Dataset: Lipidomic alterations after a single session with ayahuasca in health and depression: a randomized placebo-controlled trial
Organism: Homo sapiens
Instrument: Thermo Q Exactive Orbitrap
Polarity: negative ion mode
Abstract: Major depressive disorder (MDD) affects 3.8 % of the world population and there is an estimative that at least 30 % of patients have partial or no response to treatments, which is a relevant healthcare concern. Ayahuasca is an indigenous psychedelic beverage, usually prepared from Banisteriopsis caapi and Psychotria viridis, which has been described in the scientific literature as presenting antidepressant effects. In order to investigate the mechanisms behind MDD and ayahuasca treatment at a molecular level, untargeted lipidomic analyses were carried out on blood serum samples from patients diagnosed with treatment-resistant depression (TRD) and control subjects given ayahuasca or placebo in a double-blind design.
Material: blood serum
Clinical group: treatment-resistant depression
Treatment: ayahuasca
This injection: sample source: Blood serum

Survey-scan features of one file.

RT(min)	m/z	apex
9.30	403.234	1.1e5
9.31	487.290	1.9e5
9.31	343.176	1.5e5
9.31	356.965	1.5e5
9.31	301.166	1.4e5
9.31	336.952	1.2e5
9.31	535.386	1.1e5
9.31	448.997	1.1e5
9.32	200.945	1.8e5
9.32	173.118	1.2e5
9.33	431.229	1.5e5
9.33	224.023	1.5e5
9.35	389.182	1.6e5
9.35	517.280	1.4e5
9.35	431.030	1.3e5
9.35	548.316	9.8e4
9.35	171.020	9.5e4
9.36	697.327	4.0e5
9.36	603.307	2.0e5
9.36	125.097	1.7e5
9.36	148.970	1.4e5
9.36	558.301	1.4e5
9.36	742.299	1.2e5
9.36	407.266	1.1e5
9.36	313.239	1.0e5
9.37	495.338	3.7e5
9.37	596.276	1.5e5
9.37	112.982	1.3e5
9.38	597.350	1.5e5
9.38	442.980	1.5e5
9.38	213.113	1.4e5
9.38	229.108	1.1e5
9.39	815.629	1.8e5
9.39	363.043	1.4e5
9.39	419.229	1.3e5
9.39	173.082	1.2e5
9.39	227.129	1.1e5
9.41	228.045	2.8e5
9.42	684.598	1.4e5
9.42	112.002	9.9e4
9.43	217.087	1.7e5
9.43	174.993	1.5e5
9.43	454.292	1.5e5
9.43	209.934	1.3e5
9.44	434.861	1.9e5
9.44	767.287	1.6e5
9.44	415.234	1.6e5
9.44	379.055	1.4e5
9.44	765.341	1.4e5
9.45	185.118	2.8e5
9.45	465.263	2.4e5
9.45	157.051	1.8e5
9.45	134.865	1.5e5
9.45	127.040	1.5e5
9.45	229.045	1.4e5
9.45	449.341	1.3e5
9.45	178.096	1.2e5
9.45	392.906	1.1e5
9.47	126.905	1.9e5
9.47	465.352	1.8e5
9.47	894.615	1.6e5
9.47	387.330	1.4e5
9.47	196.994	1.3e5
9.47	336.953	1.2e5
9.47	327.145	1.2e5
9.47	173.118	1.2e5
9.47	651.247	1.1e5
9.47	159.103	1.0e5
9.47	828.282	1.0e5
9.48	279.918	4.7e5
9.48	141.011	2.8e5
9.48	146.025	1.8e5
9.48	492.247	1.3e5
9.48	268.902	1.3e5
9.49	215.129	1.7e5
9.49	361.187	1.5e5
9.49	243.160	1.4e5
9.49	285.271	1.3e5
9.49	131.071	1.3e5
9.49	118.041	1.2e5
9.49	209.969	1.2e5
9.49	378.985	1.1e5
9.50	279.039	1.4e5
9.50	169.017	1.3e5
9.50	259.155	1.3e5
9.50	194.928	1.3e5
9.50	269.013	1.2e5
9.50	145.087	1.1e5
9.51	597.349	1.7e5
9.51	465.047	1.4e5
9.51	216.920	1.2e5
9.51	127.077	1.2e5
9.53	537.305	2.0e5
9.53	457.999	1.7e5
9.53	229.108	1.6e5
9.53	448.997	1.2e5
9.53	156.005	1.1e5
9.53	825.309	1.1e5
9.53	433.208	9.8e4
9.54	137.028	4.1e5
9.54	471.291	1.8e5
9.54	665.583	1.6e5
9.54	371.171	1.2e5
9.54	299.187	9.4e4
9.55	920.634	3.1e5
9.55	122.033	1.4e5
9.55	558.302	1.4e5
9.55	688.311	9.1e4
9.56	405.213	1.4e5
9.56	276.931	1.3e5
9.56	209.004	1.2e5
9.56	596.277	1.0e5
9.56	222.000	9.8e4
9.56	226.145	9.1e4
9.57	173.082	1.5e5
9.57	301.011	1.4e5
9.57	748.332	1.4e5
9.58	166.051	4.0e5
9.58	428.915	1.8e5
9.58	248.080	1.5e5
9.58	778.587	1.3e5
9.58	141.092	1.1e5
9.58	298.247	1.0e5
9.58	341.197	8.9e4
9.60	673.348	1.5e5
9.60	490.873	1.2e5
9.61	216.989	1.8e5
9.61	853.590	1.5e5
9.61	568.354	1.2e5
9.61	149.010	1.2e5
9.61	686.569	1.1e5
9.61	361.012	1.1e5
9.61	245.103	1.1e5
9.61	131.071	1.0e5
9.62	465.335	2.9e5
9.62	442.980	1.6e5
9.62	579.536	1.6e5
9.62	816.576	1.5e5
9.62	126.987	1.2e5
9.62	742.299	1.2e5
9.63	224.023	1.2e5
9.63	252.979	1.1e5
9.63	359.208	9.8e4
9.63	227.093	9.6e4
9.64	141.011	2.4e5
9.64	287.912	1.5e5
9.64	413.220	1.1e5
9.64	412.951	1.1e5
9.64	445.244	9.8e4
9.66	637.306	1.5e5
9.66	512.328	1.3e5
9.66	597.218	1.0e5
9.66	494.899	9.2e4
9.67	356.965	1.5e5
9.67	303.145	1.5e5
9.67	245.997	1.2e5
9.67	257.240	1.2e5
9.67	285.135	1.1e5
9.67	255.124	9.4e4
9.68	227.129	1.4e5
9.68	341.197	9.8e4
9.69	734.554	1.7e5
9.69	457.999	1.3e5
9.69	465.042	9.9e4
9.69	204.026	9.8e4
9.71	259.119	1.4e5
9.71	482.298	1.1e5
9.71	209.934	1.1e5
9.71	635.325	1.1e5
9.72	441.018	2.0e5
9.72	169.017	1.7e5
9.72	156.944	1.6e5
9.72	278.001	1.4e5
9.72	209.004	1.2e5
9.72	345.192	1.2e5
9.72	333.156	9.9e4
9.73	353.343	2.6e5
9.73	445.244	1.4e5
9.73	264.946	1.4e5
9.73	225.113	1.2e5
9.73	343.176	1.1e5
9.73	345.228	1.0e5
9.74	313.931	2.9e5
9.74	371.171	1.3e5
9.74	148.970	1.1e5
9.74	141.024	1.1e5
9.74	229.144	1.1e5
9.74	369.301	1.1e5
9.75	269.013	1.2e5
9.75	375.294	1.1e5
9.75	227.129	1.1e5
9.75	686.569	1.1e5
9.77	217.086	1.6e5
9.77	490.251	1.3e5
9.77	445.259	1.2e5
9.77	826.598	9.0e4
9.78	328.959	1.9e5
9.78	453.395	1.1e5
9.79	512.330	1.4e5
9.79	390.295	1.4e5
9.79	346.879	1.1e5
9.79	131.071	1.0e5
9.79	293.891	9.9e4
9.79	231.087	9.2e4
9.80	733.550	4.1e5
9.80	217.014	3.8e5
9.80	467.286	1.8e5
9.80	187.134	1.2e5
9.80	361.012	1.1e5
9.81	211.134	1.6e5
9.81	279.039	1.4e5
9.81	173.118	1.4e5
9.83	301.130	1.1e5
9.83	178.096	1.1e5
9.83	545.015	1.0e5
9.84	217.017	1.6e5
9.84	642.263	1.4e5
9.84	415.198	1.2e5
9.85	255.949	1.5e5
9.85	141.062	1.4e5
9.86	209.969	1.8e5
9.86	471.291	1.6e5
9.86	285.208	1.5e5
9.86	200.174	1.5e5
9.86	375.203	1.5e5
9.86	828.283	1.1e5
9.87	202.997	2.0e5
9.87	487.401	1.9e5
9.87	162.020	1.5e5
9.89	379.252	1.6e5
9.89	711.304	1.3e5
9.89	998.565	1.2e5
9.89	475.255	1.1e5
9.89	280.236	9.6e4
9.90	137.028	4.5e5
9.90	141.012	2.3e5
9.90	637.306	1.6e5
9.90	293.891	1.1e5
9.90	830.592	1.1e5
9.91	243.124	1.8e5
9.91	346.879	1.1e5
9.91	659.550	1.1e5
9.92	827.563	2.2e5
9.92	252.979	1.4e5
9.93	826.561	2.5e5
9.93	664.381	2.1e5
9.93	698.329	1.6e5
9.93	122.033	1.3e5
9.93	194.989	1.3e5
9.93	412.950	1.2e5
9.93	168.030	1.2e5
9.93	330.947	1.1e5
9.95	394.981	2.0e5
9.95	234.158	1.7e5
9.95	227.129	1.7e5
9.95	301.166	1.6e5
9.95	203.983	1.3e5
9.95	445.244	1.3e5
9.95	696.275	1.1e5
9.95	287.912	1.1e5
9.95	187.134	1.1e5
9.96	255.124	1.4e5
9.96	155.108	1.1e5
9.96	817.535	1.1e5
9.97	644.559	3.7e5
9.97	778.588	2.2e5
9.97	568.356	1.7e5
9.98	653.584	1.8e5
9.98	209.004	1.2e5
9.98	379.055	1.2e5
9.98	331.177	1.1e5
9.99	666.318	2.1e5
9.99	301.011	1.4e5
9.99	418.913	1.3e5
9.99	285.271	1.2e5
9.99	448.997	1.1e5
10.01	180.067	1.7e5
10.01	593.318	1.6e5
10.01	209.969	1.5e5
10.01	245.103	1.4e5
10.01	816.576	1.3e5
10.01	461.240	1.1e5
10.02	866.592	4.3e5
10.02	584.384	3.0e5
10.02	645.553	2.8e5
10.02	558.302	1.8e5
10.02	225.113	1.7e5
10.02	268.902	1.5e5
10.02	371.171	1.4e5
10.02	364.889	1.1e5
10.03	137.027	5.6e5
10.03	998.565	1.6e5
10.03	196.994	1.5e5
10.03	742.338	1.2e5
10.04	551.363	1.6e5
10.05	816.532	2.2e5
10.05	723.286	1.7e5
10.05	127.040	1.2e5
10.07	563.285	2.8e5
10.07	327.181	2.1e5
10.07	387.330	1.8e5
10.08	648.325	3.4e5
10.08	314.916	1.6e5
10.09	549.525	4.9e5
10.09	359.171	2.6e5
10.09	172.142	2.1e5
10.09	622.306	2.0e5
10.09	459.261	1.7e5
10.10	319.034	3.5e5
10.10	329.161	2.3e5
10.10	369.301	1.8e5
10.10	469.312	1.7e5
10.10	512.329	1.6e5
10.11	681.302	3.6e5
10.11	357.192	2.5e5
10.11	199.046	2.4e5
10.11	303.145	1.9e5
10.11	345.228	1.9e5
10.11	445.244	1.8e5
10.11	299.187	1.8e5
10.11	371.171	1.8e5
10.11	169.017	1.7e5
10.11	271.228	1.7e5
10.11	259.155	1.6e5
10.11	294.889	1.5e5
10.11	255.124	1.3e5
10.13	377.004	3.6e5
10.13	409.405	3.4e5
10.13	828.283	3.3e5
10.13	621.583	3.2e5
10.13	287.045	3.2e5
10.13	283.192	2.8e5
10.13	401.218	2.6e5
10.13	304.964	2.5e5
10.13	550.529	2.4e5
10.13	327.254	2.3e5
10.13	213.015	2.2e5
10.13	475.255	2.1e5
10.13	646.331	2.1e5
10.13	285.208	2.1e5
10.13	229.108	2.0e5
10.13	173.082	1.9e5
10.13	371.208	1.6e5
10.13	227.165	1.6e5
10.13	830.282	1.6e5
10.13	257.103	1.5e5
10.13	298.247	1.5e5
10.13	403.270	1.3e5
10.13	588.306	1.2e5
10.14	229.038	5.2e5
10.14	621.301	4.4e5
10.14	301.166	3.1e5
10.14	415.234	2.5e5
10.14	403.197	2.4e5
10.14	825.308	2.3e5
10.14	113.061	2.0e5
10.14	280.974	2.0e5
10.14	259.119	1.9e5
10.14	651.247	1.8e5
10.14	199.134	1.8e5
10.14	429.250	1.6e5
10.14	126.905	1.5e5
10.14	375.203	1.5e5
10.14	619.567	1.4e5
10.14	341.234	1.4e5
10.15	643.356	5.2e5
10.15	447.334	4.5e5
10.15	437.026	3.0e5
10.15	201.077	2.4e5
10.15	361.187	2.3e5
10.15	465.431	2.0e5
10.15	717.339	2.0e5
10.15	325.311	1.8e5
10.15	617.268	1.7e5
10.15	770.315	1.5e5
10.15	677.292	1.5e5
10.15	461.240	1.3e5
10.15	353.930	1.3e5
10.15	112.982	1.2e5
10.16	431.030	2.0e5
10.16	394.981	1.8e5
10.16	245.103	1.8e5
10.16	327.145	1.4e5
10.17	561.326	3.7e5
10.17	363.043	1.9e5
10.17	507.479	1.8e5
10.17	325.239	1.7e5
10.17	345.192	1.6e5
10.18	829.284	2.2e5
10.18	243.124	2.2e5
10.18	125.097	1.3e5
10.20	135.045	2.7e5
10.20	199.098	2.6e5
10.20	359.208	1.7e5
10.20	567.378	1.6e5
10.21	393.268	1.9e5
10.21	180.067	1.8e5
10.21	217.089	1.8e5
10.22	922.580	3.9e5
10.22	537.680	1.6e5
